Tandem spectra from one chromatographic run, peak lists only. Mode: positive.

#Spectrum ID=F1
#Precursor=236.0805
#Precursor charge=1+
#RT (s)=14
"111.046","52"
"155.070","192"
"163.028","105"
"169.933","185"
"173.083","52"
"181.064","28"
"183.912","212"
"185.931","49"
"186.938","29"
"193.100","43"
"201.923","187"
"203.938","177"
"213.923","999"
"214.086","71"
"214.923","86"
"219.933","97"
"231.933","137"
"236.080","273"

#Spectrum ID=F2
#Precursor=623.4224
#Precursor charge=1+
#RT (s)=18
"114.092","184"
"158.118","640"
"159.121","58"
"289.212","999"
"290.215","179"

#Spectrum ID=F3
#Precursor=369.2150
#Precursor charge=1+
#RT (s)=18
"114.092","165"
"158.118","332"
"159.123","52"
"176.128","633"
"177.131","59"
"194.094","137"
"202.144","208"
"238.086","33"
"238.120","999"
"239.123","138"
"240.117","262"
"289.213","172"
"369.215","73"

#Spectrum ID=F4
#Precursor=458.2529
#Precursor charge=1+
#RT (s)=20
"114.092","388"
"115.095","23"
"126.022","70"
"132.102","96"
"158.118","999"
"159.121","97"
"176.128","533"
"177.132","53"
"202.144","535"
"203.147","67"
"283.131","41"
"289.212","699"
"290.215","130"
"327.158","659"
"328.162","123"
"329.158","26"
"458.253","894"

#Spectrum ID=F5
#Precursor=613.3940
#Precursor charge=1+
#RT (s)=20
"114.092","269"
"158.118","822"
"159.121","60"
"289.212","999"
"290.215","144"

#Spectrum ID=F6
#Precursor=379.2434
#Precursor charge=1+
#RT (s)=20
"114.092","45"
"158.118","158"
"176.128","999"
"177.132","103"
"202.144","248"
"203.147","35"
"289.212","33"

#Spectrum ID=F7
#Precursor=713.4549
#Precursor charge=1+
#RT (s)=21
"114.092","42"
"158.118","175"
"176.128","999"
"177.132","87"
"202.144","230"
"203.150","34"
"289.212","255"
"290.215","46"
"333.238","48"

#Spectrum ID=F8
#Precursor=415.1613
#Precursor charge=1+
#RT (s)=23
"108.947","97"
"114.092","311"
"132.102","26"
"155.070","21"
"158.118","483"
"159.121","41"
"167.123","28"
"173.081","90"
"176.128","37"
"202.144","28"
"240.042","98"
"240.117","38"
"282.070","22"
"283.073","40"
"284.068","999"
"284.144","31"
"285.071","144"
"289.212","262"
"290.215","64"
"329.138","81"
"415.163","168"

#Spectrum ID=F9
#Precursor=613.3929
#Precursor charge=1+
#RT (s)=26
"114.092","271"
"130.050","29"
"158.118","830"
"159.121","53"
"177.033","55"
"231.043","101"
"235.021","30"
"289.212","999"
"290.215","165"
"355.073","61"

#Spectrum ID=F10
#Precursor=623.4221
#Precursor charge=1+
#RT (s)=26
"114.092","207"
"158.117","602"
"159.123","56"
"289.212","999"
"290.215","188"

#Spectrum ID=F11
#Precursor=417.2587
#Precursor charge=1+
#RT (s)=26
"101.060","22"
"111.044","62"
"114.092","464"
"115.095","33"
"129.055","31"
"145.110","29"
"155.070","82"
"158.118","999"
"159.121","109"
"167.123","871"
"173.081","435"
"174.084","38"
"245.186","27"
"417.259","367"

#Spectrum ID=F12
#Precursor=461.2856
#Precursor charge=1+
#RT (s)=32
"114.092","516"
"115.096","48"
"136.063","31"
"155.070","182"
"158.118","999"
"159.121","88"
"167.125","33"
"173.084","36"
"217.107","292"
"219.080","36"
"289.212","61"
"461.286","286"

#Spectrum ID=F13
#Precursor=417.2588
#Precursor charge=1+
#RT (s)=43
"111.046","105"
"114.092","853"
"115.096","96"
"129.056","41"
"149.073","34"
"155.072","192"
"158.117","999"
"159.123","102"
"167.123","458"
"173.081","564"
"175.052","28"
"192.077","828"
"193.082","49"
"209.107","452"
"210.108","73"
"217.109","31"
"264.050","81"
"271.034","41"
"289.042","339"
"289.214","41"
"399.083","41"
"417.259","373"

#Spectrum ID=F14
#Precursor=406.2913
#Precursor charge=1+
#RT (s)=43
"114.092","272"
"155.070","71"
"158.118","886"
"159.121","84"
"173.084","50"
"263.022","78"
"281.038","38"
"289.212","999"
"290.215","190"
"335.050","89"
"389.181","59"

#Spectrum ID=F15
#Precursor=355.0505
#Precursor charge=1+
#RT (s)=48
"114.093","68"
"130.051","46"
"133.103","57"
"136.064","46"
"164.991","48"
"183.013","640"
"192.079","77"
"203.023","44"
"229.037","146"
"249.025","45"
"249.061","880"
"250.066","143"
"251.062","44"
"275.039","561"
"276.046","62"
"293.051","999"
"294.053","293"
"295.040","72"
"311.066","83"
"337.039","240"
"339.031","43"
"355.055","211"

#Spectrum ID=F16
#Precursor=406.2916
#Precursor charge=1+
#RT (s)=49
"114.092","284"
"122.085","24"
"155.073","60"
"158.118","859"
"159.121","107"
"173.083","34"
"261.031","32"
"262.018","21"
"263.023","100"
"281.038","32"
"289.167","33"
"289.212","999"
"290.215","198"
"335.043","87"
"389.181","80"
"390.191","27"

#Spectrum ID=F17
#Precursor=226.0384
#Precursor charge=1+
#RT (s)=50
"114.092","87"
"141.022","68"
"142.041","24"
"149.071","59"
"159.033","197"
"177.043","54"
"181.000","20"
"183.013","178"
"185.012","315"
"186.019","23"
"192.077","80"
"203.023","999"
"204.026","87"
"209.106","24"
"221.033","473"
"222.037","39"

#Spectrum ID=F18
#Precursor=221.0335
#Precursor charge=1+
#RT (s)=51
"99.046","91"
"114.092","999"
"116.966","199"
"119.050","106"
"129.987","80"
"130.982","357"
"149.073","111"
"153.093","76"
"155.071","145"
"155.107","142"
"158.118","287"
"178.125","72"
"179.021","119"
"185.015","72"
"195.016","75"
"197.029","430"
"199.097","269"
"203.026","304"
"203.085","76"
"203.121","122"
"205.100","71"
"221.033","154"

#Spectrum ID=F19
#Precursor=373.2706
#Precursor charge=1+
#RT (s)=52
"114.092","674"
"115.096","30"
"129.057","30"
"129.091","892"
"130.096","31"
"155.072","28"
"158.118","999"
"159.123","88"
"167.125","27"
"185.014","24"
"203.025","35"
"261.137","24"
"373.269","358"

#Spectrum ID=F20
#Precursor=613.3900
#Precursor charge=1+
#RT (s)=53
"114.093","228"
"158.118","767"
"159.123","60"
"289.212","999"
"290.215","144"

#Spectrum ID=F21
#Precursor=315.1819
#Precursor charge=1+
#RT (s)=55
"114.092","350"
"122.084","77"
"123.092","999"
"124.095","107"
"140.107","59"
"149.073","118"
"149.107","74"
"158.118","329"
"167.120","435"
"168.121","54"
"175.087","138"
"176.091","56"
"186.149","108"
"193.097","268"
"205.055","81"
"207.047","58"
"216.123","182"
"227.113","84"
"229.101","190"
"253.092","106"
"255.080","640"
"273.091","322"

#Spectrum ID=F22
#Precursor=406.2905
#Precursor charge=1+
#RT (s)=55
"114.092","298"
"115.096","28"
"155.070","82"
"158.118","938"
"159.121","94"
"173.083","30"
"289.181","53"
"289.212","999"
"290.215","182"
"389.181","67"

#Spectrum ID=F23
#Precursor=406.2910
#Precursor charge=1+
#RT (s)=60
"114.092","260"
"155.070","35"
"158.118","758"
"159.121","80"
"173.083","20"
"289.167","33"
"289.212","999"
"290.215","183"
"291.222","24"
"389.179","35"

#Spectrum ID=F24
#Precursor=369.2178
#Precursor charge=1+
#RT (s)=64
"100.077","54"
"114.092","368"
"153.110","33"
"158.118","289"
"167.124","37"
"176.128","820"
"194.097","37"
"202.147","182"
"237.127","37"
"238.120","999"
"239.105","48"
"239.128","145"
"240.118","303"
"249.859","31"
"289.212","304"
"369.217","228"

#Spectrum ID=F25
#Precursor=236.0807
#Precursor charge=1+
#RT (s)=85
"90.092","140"
"111.045","133"
"114.093","136"
"149.073","93"
"155.070","426"
"163.030","160"
"169.933","220"
"173.083","106"
"175.088","51"
"183.912","174"
"193.006","213"
"193.097","175"
"201.926","204"
"203.938","198"
"209.003","65"
"213.923","999"
"214.089","127"
"214.926","83"
"217.110","60"
"219.936","110"
"231.934","200"
"236.084","406"

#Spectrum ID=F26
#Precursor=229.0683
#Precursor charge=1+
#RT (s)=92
"84.082","41"
"84.960","366"
"114.092","963"
"149.073","41"
"158.118","407"
"165.983","42"
"168.104","38"
"174.902","47"
"177.948","39"
"184.089","55"
"185.016","41"
"192.911","334"
"197.042","999"
"198.047","60"
"200.922","71"
"203.025","66"
"203.062","91"
"210.924","168"
"212.084","130"
"218.932","68"
"219.057","40"
"229.068","456"

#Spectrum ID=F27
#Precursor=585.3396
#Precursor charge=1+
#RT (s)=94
"114.092","375"
"115.096","40"
"123.092","112"
"149.073","55"
"158.118","999"
"159.121","93"
"193.097","179"
"219.076","375"
"220.083","41"
"245.190","69"
"341.160","428"
"342.163","115"
"585.339","321"

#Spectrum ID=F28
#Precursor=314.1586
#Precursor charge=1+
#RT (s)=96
"87.045","20"
"89.060","53"
"102.092","220"
"103.039","74"
"106.065","44"
"108.068","42"
"114.092","88"
"123.092","999"
"123.118","42"
"124.095","79"
"133.088","24"
"149.071","266"
"150.074","32"
"158.118","44"
"166.100","72"
"192.076","34"
"271.155","41"
"297.160","24"
"314.161","51"

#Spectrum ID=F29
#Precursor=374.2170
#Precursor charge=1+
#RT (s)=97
"83.050","67"
"89.061","97"
"101.062","26"
"102.093","96"
"111.044","126"
"114.092","378"
"123.093","29"
"127.077","43"
"129.055","43"
"133.087","20"
"140.070","107"
"155.070","999"
"156.074","136"
"158.117","199"
"173.083","360"
"217.111","80"
"261.133","644"
"262.140","103"
"374.218","125"

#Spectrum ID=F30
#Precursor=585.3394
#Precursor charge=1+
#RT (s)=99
"114.092","375"
"123.093","128"
"149.073","55"
"158.118","999"
"159.121","93"
"193.100","157"
"219.076","320"
"220.083","47"
"245.186","76"
"341.161","444"
"342.164","112"
"585.339","290"

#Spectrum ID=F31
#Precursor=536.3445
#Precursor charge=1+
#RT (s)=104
"114.092","377"
"115.096","35"
"158.118","999"
"159.121","107"
"175.053","21"
"219.076","924"
"220.079","136"
"245.190","95"
"292.165","301"
"293.172","78"
"302.153","63"
"303.155","23"
"536.344","448"

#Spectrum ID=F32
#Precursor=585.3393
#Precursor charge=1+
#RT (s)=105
"114.092","391"
"115.096","38"
"123.092","118"
"149.071","51"
"158.118","999"
"159.121","97"
"193.097","191"
"219.076","382"
"220.083","40"
"245.186","67"
"305.147","354"
"341.161","435"
"342.164","122"
"585.339","312"

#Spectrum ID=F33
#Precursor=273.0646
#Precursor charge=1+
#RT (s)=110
"87.045","101"
"100.991","73"
"114.092","182"
"119.002","204"
"137.012","105"
"145.017","85"
"155.070","64"
"158.118","184"
"163.028","999"
"164.031","48"
"181.038","274"
"188.080","21"
"214.059","23"
"255.054","58"
"273.064","819"

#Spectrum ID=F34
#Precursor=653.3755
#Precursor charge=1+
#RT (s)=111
"111.044","21"
"114.092","378"
"115.095","26"
"155.070","84"
"158.118","999"
"159.121","85"
"173.081","45"
"175.087","284"
"176.090","30"
"193.097","59"
"303.134","29"
"409.197","44"
"653.375","257"

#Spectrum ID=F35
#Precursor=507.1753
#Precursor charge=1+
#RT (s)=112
"145.017","26"
"163.028","211"
"181.038","59"
"255.054","23"
"273.064","999"
"274.068","132"
"291.075","368"
"292.078","50"
"507.175","21"

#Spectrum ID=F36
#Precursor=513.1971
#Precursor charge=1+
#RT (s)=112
"151.034","197"
"173.019","58"
"173.081","39"
"187.008","27"
"213.023","28"
"253.055","35"
"257.050","189"
"257.099","129"
"258.052","38"
"259.075","65"
"279.081","999"
"280.085","127"
"385.097","44"

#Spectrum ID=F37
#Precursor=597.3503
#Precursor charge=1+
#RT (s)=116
"114.092","360"
"158.118","999"
"159.121","92"
"175.053","47"
"193.063","47"
"193.100","50"
"219.076","325"
"220.083","48"
"237.087","250"
"238.094","38"
"245.186","107"
"277.118","61"
"289.037","66"
"353.170","133"
"363.079","41"
"597.350","359"

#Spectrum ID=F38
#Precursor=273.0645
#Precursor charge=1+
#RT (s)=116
"87.045","58"
"100.991","79"
"114.092","125"
"119.002","222"
"126.091","66"
"137.012","103"
"142.122","28"
"145.017","83"
"155.070","27"
"158.118","92"
"163.028","999"
"164.031","48"
"170.154","52"
"181.038","307"
"214.058","21"
"255.054","63"
"273.064","893"

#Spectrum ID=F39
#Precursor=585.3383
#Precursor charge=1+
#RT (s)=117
"102.092","33"
"114.092","382"
"115.095","24"
"123.092","100"
"149.071","88"
"158.118","999"
"159.121","93"
"193.097","183"
"194.100","27"
"219.076","303"
"220.079","40"
"245.186","50"
"279.081","22"
"331.136","25"
"341.160","408"
"342.163","90"
"585.338","294"

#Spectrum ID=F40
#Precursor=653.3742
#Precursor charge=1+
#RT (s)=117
"111.044","26"
"114.092","390"
"115.095","24"
"155.070","88"
"158.118","999"
"159.121","85"
"173.081","52"
"175.087","280"
"176.090","30"
"193.098","46"
"219.113","22"
"222.160","55"
"409.195","41"
"653.375","327"

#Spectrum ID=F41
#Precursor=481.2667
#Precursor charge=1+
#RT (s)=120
"114.092","446"
"115.096","22"
"158.118","999"
"159.121","91"
"193.097","222"
"194.103","28"
"237.065","46"
"237.087","852"
"238.090","126"
"245.186","100"
"481.266","350"

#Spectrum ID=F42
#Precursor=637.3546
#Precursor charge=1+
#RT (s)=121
"114.092","377"
"115.095","28"
"155.070","42"
"158.118","999"
"159.121","102"
"637.354","213"

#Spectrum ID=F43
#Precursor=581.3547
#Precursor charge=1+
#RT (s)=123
"83.086","24"
"114.092","381"
"115.095","21"
"158.118","999"
"159.121","106"
"175.050","50"
"193.061","88"
"193.097","63"
"219.076","62"
"237.087","678"
"238.091","90"
"245.186","113"
"319.165","59"
"337.176","50"
"581.354","400"

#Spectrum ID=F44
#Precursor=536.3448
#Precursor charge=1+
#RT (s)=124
"114.092","337"
"115.095","20"
"158.118","999"
"159.121","101"
"175.051","26"
"219.076","874"
"220.080","123"
"245.186","69"
"292.165","389"
"293.169","71"
"463.255","33"
"536.344","381"

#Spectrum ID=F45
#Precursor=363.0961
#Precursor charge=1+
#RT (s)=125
"100.993","23"
"114.093","21"
"119.002","58"
"137.012","25"
"145.019","58"
"163.028","491"
"164.033","24"
"181.038","135"
"217.109","22"
"255.054","59"
"273.064","999"
"274.068","141"
"291.075","370"
"292.078","44"
"317.090","171"
"318.095","29"

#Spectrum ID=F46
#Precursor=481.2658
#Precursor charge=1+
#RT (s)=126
"114.092","434"
"115.096","39"
"149.073","27"
"158.118","999"
"159.121","103"
"193.097","254"
"194.103","25"
"237.065","43"
"237.087","826"
"238.090","137"
"245.186","111"
"481.268","313"

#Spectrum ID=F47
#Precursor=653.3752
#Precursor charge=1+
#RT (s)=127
"111.044","21"
"114.092","379"
"115.095","25"
"155.070","74"
"158.118","999"
"159.121","90"
"173.081","40"
"175.087","296"
"176.090","36"
"193.098","50"
"217.107","21"
"219.112","23"
"303.134","31"
"409.197","60"
"653.375","283"

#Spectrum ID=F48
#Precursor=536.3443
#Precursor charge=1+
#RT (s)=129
"114.092","362"
"115.095","26"
"158.118","999"
"159.121","83"
"175.050","28"
"219.076","976"
"220.080","138"
"245.186","79"
"292.165","380"
"293.169","76"
"463.255","29"
"536.344","316"

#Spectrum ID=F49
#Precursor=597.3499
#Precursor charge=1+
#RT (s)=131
"114.092","364"
"115.095","26"
"158.118","999"
"159.121","97"
"175.050","37"
"193.061","49"
"193.097","39"
"219.076","266"
"220.080","38"
"237.087","175"
"238.091","25"
"245.186","84"
"277.118","73"
"353.171","216"
"354.174","47"
"597.349","296"

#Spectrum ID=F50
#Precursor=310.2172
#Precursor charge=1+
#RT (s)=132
"75.100","67"
"83.086","25"
"87.045","22"
"100.076","103"
"103.076","22"
"114.091","52"
"149.071","41"
"158.118","23"
"161.071","25"
"167.081","110"
"174.078","32"
"175.086","47"
"192.076","25"
"193.097","69"
"201.102","29"
"211.108","47"
"219.112","120"
"237.123","611"
"238.126","109"
"248.139","95"
"265.166","999"
"266.169","171"

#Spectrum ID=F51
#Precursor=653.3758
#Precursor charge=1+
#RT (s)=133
"111.044","24"
"114.092","379"
"155.070","66"
"158.118","999"
"159.121","82"
"173.081","46"
"175.087","299"
"176.090","37"
"193.097","45"
"219.113","26"
"303.134","26"
"409.197","60"
"653.375","300"

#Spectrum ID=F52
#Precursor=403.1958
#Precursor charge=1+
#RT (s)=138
"89.060","118"
"106.065","43"
"107.071","135"
"108.068","47"
"114.092","40"
"123.092","999"
"124.096","82"
"149.071","916"
"150.075","75"
"158.118","48"
"167.081","98"
"193.097","148"
"193.134","34"
"211.144","35"
"219.076","161"
"219.110","32"
"237.122","30"
"255.133","102"
"281.113","41"
"297.134","77"
"315.144","33"
"403.196","68"

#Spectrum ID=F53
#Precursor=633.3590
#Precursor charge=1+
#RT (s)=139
"111.044","38"
"114.092","387"
"115.095","30"
"155.070","297"
"156.074","21"
"158.118","999"
"159.121","88"
"173.081","101"
"217.107","45"
"389.180","120"
"390.183","28"
"633.359","323"

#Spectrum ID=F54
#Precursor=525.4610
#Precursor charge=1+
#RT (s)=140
"76.077","33"
"114.093","27"
"140.145","24"
"158.120","30"
"158.154","198"
"240.198","33"
"240.232","999"
"241.236","196"

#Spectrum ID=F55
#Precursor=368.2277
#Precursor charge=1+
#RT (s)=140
"89.061","27"
"111.044","129"
"114.092","220"
"115.096","26"
"123.092","114"
"129.056","39"
"149.071","37"
"151.087","59"
"155.070","214"
"158.117","153"
"173.081","297"
"174.087","32"
"199.096","52"
"217.078","30"
"217.107","999"
"218.110","165"
"239.089","111"
"261.138","85"
"323.171","75"
"347.128","43"
"348.131","63"
"368.233","31"

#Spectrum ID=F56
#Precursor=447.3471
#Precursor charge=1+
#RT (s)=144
"89.061","169"
"103.077","151"
"107.072","103"
"123.092","234"
"133.087","106"
"149.073","805"
"149.109","108"
"150.076","127"
"155.072","168"
"158.119","95"
"167.118","999"
"168.124","107"
"173.083","93"
"175.086","198"
"193.097","845"
"194.101","181"
"217.110","106"
"255.138","117"
"301.059","600"
"302.068","102"
"319.069","222"
"341.166","89"

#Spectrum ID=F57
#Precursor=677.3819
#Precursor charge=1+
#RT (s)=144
"111.044","40"
"114.092","399"
"115.095","26"
"155.070","334"
"156.074","31"
"158.118","999"
"159.121","86"
"173.081","72"
"217.107","51"
"389.181","22"
"433.206","85"
"677.385","300"

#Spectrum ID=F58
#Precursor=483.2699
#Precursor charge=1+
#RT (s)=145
"83.086","204"
"121.076","29"
"123.092","22"
"149.071","135"
"167.081","999"
"168.085","99"
"193.097","29"
"249.159","115"
"250.163","22"

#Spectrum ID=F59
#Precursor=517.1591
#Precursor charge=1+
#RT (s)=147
"229.038","26"
"273.064","31"
"301.059","999"
"302.063","154"
"319.070","348"
"320.073","49"

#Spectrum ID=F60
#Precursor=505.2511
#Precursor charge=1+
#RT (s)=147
"114.092","22"
"123.092","22"
"145.074","40"
"158.117","43"
"239.089","999"
"240.092","130"
"289.152","227"
"290.155","41"
"309.041","43"

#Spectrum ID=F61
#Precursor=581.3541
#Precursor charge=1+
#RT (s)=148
"114.092","324"
"115.095","26"
"127.076","20"
"158.118","999"
"159.121","96"
"175.050","34"
"193.061","101"
"193.097","85"
"219.076","58"
"237.087","618"
"238.090","71"
"245.186","109"
"319.165","102"
"337.175","99"
"338.179","24"
"581.354","355"

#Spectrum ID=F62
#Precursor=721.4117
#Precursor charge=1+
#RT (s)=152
"111.044","44"
"114.092","382"
"115.095","23"
"155.070","278"
"156.074","25"
"158.118","999"
"159.121","86"
"173.081","78"
"217.107","50"
"389.180","25"
"477.233","35"
"721.411","254"

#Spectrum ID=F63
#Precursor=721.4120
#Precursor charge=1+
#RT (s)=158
"111.044","42"
"114.092","390"
"115.095","24"
"155.070","288"
"156.074","27"
"158.118","999"
"159.121","83"
"173.081","90"
"217.107","53"
"389.181","25"
"477.233","34"
"721.411","275"

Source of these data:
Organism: Homo sapiens
Acquired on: Q Exactive
Preparation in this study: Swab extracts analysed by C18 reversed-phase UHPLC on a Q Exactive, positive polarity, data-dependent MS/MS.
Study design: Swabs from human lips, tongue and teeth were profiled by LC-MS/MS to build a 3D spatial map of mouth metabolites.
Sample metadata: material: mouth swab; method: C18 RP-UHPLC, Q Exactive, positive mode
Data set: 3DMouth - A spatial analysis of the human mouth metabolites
